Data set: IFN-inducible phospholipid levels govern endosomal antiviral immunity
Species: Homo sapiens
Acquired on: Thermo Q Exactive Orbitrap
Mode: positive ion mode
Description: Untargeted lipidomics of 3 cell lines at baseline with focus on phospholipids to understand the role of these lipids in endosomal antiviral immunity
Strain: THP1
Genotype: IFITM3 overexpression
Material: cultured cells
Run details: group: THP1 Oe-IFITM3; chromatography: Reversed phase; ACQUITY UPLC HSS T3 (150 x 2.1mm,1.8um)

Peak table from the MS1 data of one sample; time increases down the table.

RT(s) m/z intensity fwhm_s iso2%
348 484.3998 2.0e4 16 -
350 478.2930 5.1e4 4 -
350 790.5884 4.5e4 13 -
350 141.1329 1.6e4 17 -
352 556.4421 2.6e5 5 6
352 835.5498 1.6e4 11 -
353 746.5622 6.2e4 13 14
353 502.3430 1.6e4 4 -
353 155.1181 1.3e4 456 -
354 411.3217 4.3e4 23 -
354 813.5358 1.9e4 13 -
354 313.3216 1.3e4 18 -
355 370.2953 5.2e4 23 -
355 496.3398 1.1e5 4 -
355 132.1331 2.5e4 87 -
355 791.5236 1.5e4 13 -
357 240.2686 1.8e4 8 -
357 197.1918 1.8e4 12 -
357 141.5277 5.1e4 9 -
357 302.3054 4.2e4 27 -
357 769.5102 2.2e4 13 -
357 199.2079 2.0e4 81 -
357 426.3693 1.9e4 13 -
357 141.1329 1.6e4 13 -
359 702.5361 1.1e5 13 10
359 475.2974 5.7e4 4 -
359 492.3238 3.3e4 4 -
359 491.2922 3.6e4 4 -
359 528.3084 3.5e4 4 -
359 332.3145 2.7e4 13 -
359 197.2108 1.5e4 25 -
359 632.4366 1.5e4 9 -
359 725.9857 1.4e4 11 -
360 209.2013 3.0e5 82 -
360 262.9817 2.9e4 309 -
360 747.4976 1.9e4 13 -
362 468.3897 3.3e5 4 5
362 583.3243 1.2e5 5 -
362 601.3349 7.9e4 4 -
362 341.3051 4.0e4 5 -
